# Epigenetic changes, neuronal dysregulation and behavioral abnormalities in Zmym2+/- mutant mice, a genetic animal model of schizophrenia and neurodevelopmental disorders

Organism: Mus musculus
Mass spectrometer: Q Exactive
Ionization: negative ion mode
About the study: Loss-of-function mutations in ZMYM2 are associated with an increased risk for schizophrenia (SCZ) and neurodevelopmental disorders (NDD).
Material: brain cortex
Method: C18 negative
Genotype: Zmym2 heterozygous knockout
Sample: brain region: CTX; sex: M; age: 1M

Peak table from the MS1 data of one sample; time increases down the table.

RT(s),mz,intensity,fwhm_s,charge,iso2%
194,87.925,6.6e5,24,-,-
196,98.956,9.4e5,4,-,-
196,88.988,8.5e5,19,-,-
196,140.986,7.4e5,2,-,-
197,78.959,4.7e5,5,-,-
198,117.019,3.3e5,36,-,-
198,98.956,9.2e5,3,-,-
198,140.986,7.2e5,2,-,-
200,140.986,7.3e5,15,-,-
200,146.962,3.8e5,3,-,-
201,98.956,8.8e5,4,-,-
201,112.986,8.6e5,2,1,-
204,146.962,3.7e5,3,-,-
204,98.956,8.7e5,5,-,-
209,88.988,9.0e5,6,-,-
209,112.986,1.0e6,8,-,-
209,122.976,7.0e5,6,-,-
209,129.976,4.4e5,39,-,-
210,98.956,9.7e5,7,-,-
210,78.959,4.7e5,22,-,-
210,117.019,3.4e5,49,-,-
210,146.962,3.6e5,5,-,-
213,122.976,6.6e5,3,-,-
213,146.962,3.3e5,2,-,-
214,103.920,7.2e5,9,-,-
214,122.976,6.6e5,1,-,-
215,103.920,6.7e5,7,-,-
216,146.962,3.5e5,5,-,-
217,98.956,8.7e5,2,-,-
220,146.962,3.1e5,3,-,-
220,98.956,8.4e5,2,-,-
223,103.920,6.6e5,3,-,-
225,146.962,4.1e5,4,-,-
225,174.956,1.9e6,222,1,-
225,98.956,1.1e6,7,-,-
225,112.986,1.0e6,45,-,-
225,88.988,8.8e5,11,-,-
225,140.986,7.6e5,6,-,-
225,103.920,6.9e5,3,-,-
225,122.976,6.8e5,3,-,-
225,87.925,6.5e5,31,-,-
225,208.937,4.6e5,277,-,-
225,138.971,4.0e5,60,-,-
225,164.947,3.5e5,386,-,-
225,78.959,4.6e5,39,-,-
225,205.915,3.0e5,326,-,-
226,122.976,6.7e5,4,-,-
227,98.956,8.0e5,1,-,-
227,146.962,3.5e5,2,-,-
228,88.988,7.9e5,2,-,-
229,88.988,8.0e5,5,-,-
230,98.956,8.4e5,3,-,-
230,183.913,2.7e5,350,-,-
232,122.976,6.5e5,3,-,-
232,103.920,6.4e5,3,-,-
235,140.986,7.5e5,3,-,-
235,146.962,3.7e5,7,-,-
235,98.956,9.2e5,13,-,-
235,88.988,8.2e5,1,-,-
235,122.976,7.2e5,5,-,-
235,129.976,4.5e5,40,-,-
235,216.909,3.0e5,204,-,-
235,72.993,2.8e5,432,-,-
236,103.920,6.2e5,1,-,-
237,103.920,6.6e5,2,-,-
237,146.962,3.5e5,6,-,-
239,140.986,7.2e5,3,-,-
239,88.988,8.2e5,6,-,-
240,88.988,8.1e5,4,-,-
243,140.986,6.8e5,3,-,-
245,98.956,9.2e5,5,-,-
245,87.925,6.1e5,14,-,-
245,146.962,3.3e5,5,-,-
246,103.920,6.4e5,6,-,-
248,146.962,3.6e5,4,-,-
250,88.988,8.2e5,9,-,-
250,140.986,7.2e5,7,-,-
250,103.920,6.3e5,2,-,-
251,103.920,6.0e5,3,-,-
254,98.956,9.3e5,3,-,-
255,103.920,6.7e5,2,-,-
256,146.962,3.6e5,6,-,-
256,103.920,6.3e5,1,-,-
256,117.019,3.1e5,2,-,-
258,98.956,9.6e5,2,-,-
258,88.988,8.6e5,9,-,-
258,140.986,7.2e5,5,-,-
258,103.920,6.9e5,1,-,-
258,87.925,6.8e5,6,-,-
258,117.019,3.4e5,16,-,-
258,118.942,2.9e5,229,-,-
258,122.976,6.8e5,10,-,-
258,180.912,4.9e5,312,-,-
258,146.962,3.8e5,5,-,-
258,186.929,2.8e5,468,-,-
259,98.956,8.9e5,2,-,-
261,98.956,8.8e5,3,-,-
263,122.976,6.5e5,2,-,-
263,103.920,6.4e5,6,-,-
263,129.976,4.4e5,19,-,-
263,146.962,3.4e5,2,-,-
265,103.920,6.5e5,4,-,-
265,87.925,6.0e5,8,-,-
265,146.962,3.9e5,2,-,-
266,98.956,9.2e5,11,-,-
266,78.959,4.0e5,20,-,-
267,146.962,3.6e5,4,-,-
270,112.986,1.0e6,14,-,-
270,103.920,6.2e5,3,-,-
270,87.925,6.0e5,14,-,-
270,140.986,7.2e5,5,-,-
271,88.988,8.5e5,2,-,-
271,122.976,6.5e5,6,-,-
271,146.962,3.5e5,2,-,-
274,88.988,7.5e5,4,-,-
274,140.986,6.9e5,4,-,-
276,98.956,8.0e5,2,-,-
278,88.988,8.3e5,3,-,-
278,122.976,6.9e5,4,-,-
278,103.920,6.5e5,6,-,-
278,146.962,3.6e5,7,-,-
281,117.019,3.9e5,33,-,-
281,98.956,8.6e5,5,-,-
281,146.962,3.4e5,5,-,-
283,88.988,8.0e5,13,-,-
283,87.925,5.5e5,2,-,-
285,103.920,5.6e5,4,-,-
285,98.956,7.9e5,1,-,-
285,87.925,5.6e5,2,-,-
287,98.956,8.2e5,2,-,-
288,98.956,8.5e5,2,-,-
288,122.976,6.8e5,3,-,-
288,103.920,5.8e5,2,-,-
288,146.962,3.6e5,10,-,-
289,103.920,5.7e5,1,-,-
289,112.986,1.0e6,15,-,-
291,122.976,6.7e5,2,-,-
292,89.024,1.3e6,39,-,-
292,98.956,8.3e5,7,-,-
292,88.988,8.3e5,8,-,-
293,140.986,7.4e5,17,-,-
293,87.925,6.1e5,8,-,-
294,122.976,6.7e5,2,-,-
294,103.920,5.7e5,3,-,-
295,146.962,3.4e5,2,-,-
297,146.962,3.4e5,2,-,-
298,103.920,5.6e5,6,-,-
298,140.986,6.9e5,3,-,-
299,98.956,7.9e5,6,-,-
299,87.925,5.6e5,5,-,-
300,188.986,6.1e5,571,-,-
301,88.988,7.7e5,6,-,-
301,122.976,7.2e5,8,-,-
301,103.920,6.3e5,1,-,-
304,122.976,7.0e5,2,-,-
304,103.920,5.8e5,3,-,-
305,146.962,3.5e5,5,-,-
305,98.956,7.7e5,5,-,-
305,122.976,7.3e5,4,-,-
308,87.925,6.0e5,13,-,-
309,89.024,1.2e6,66,-,-
309,88.988,7.9e5,6,-,-
310,103.920,5.6e5,5,-,-
310,146.962,4.0e5,3,-,-
310,112.986,1.1e6,25,-,-
310,98.956,8.0e5,2,-,-
310,140.986,7.2e5,13,-,-
310,157.970,3.3e5,512,-,-
310,138.971,4.0e5,37,-,-
311,174.956,2.0e6,64,-,-
311,122.976,8.3e5,3,1,-
311,103.920,5.2e5,2,-,-
312,140.986,6.8e5,3,-,-
312,146.962,3.4e5,1,-,-
313,146.962,3.5e5,2,-,-
314,122.976,7.6e5,3,-,-
315,78.959,3.5e5,32,-,-
315,88.988,7.5e5,8,-,-
315,87.925,5.6e5,6,-,-
315,103.920,5.4e5,3,-,-
315,146.962,3.6e5,7,-,-
318,103.920,5.6e5,3,-,-
319,140.986,7.6e5,6,-,-
321,112.986,1.0e6,1,1,-
321,88.988,7.5e5,4,-,-
322,112.986,1.0e6,7,1,-
322,122.976,7.7e5,5,-,-
322,87.925,5.7e5,4,-,-
322,103.920,5.3e5,2,-,-
324,140.986,7.2e5,5,-,-
324,103.920,5.8e5,3,-,-
324,146.962,3.8e5,3,-,-
324,150.970,2.8e5,34,-,-
326,98.956,7.0e5,2,-,-
326,146.962,3.5e5,2,-,-
327,122.976,7.2e5,3,-,-
329,98.956,7.3e5,2,-,-
329,103.920,6.1e5,3,-,-
329,146.962,4.0e5,4,-,-
330,98.956,7.4e5,3,-,-
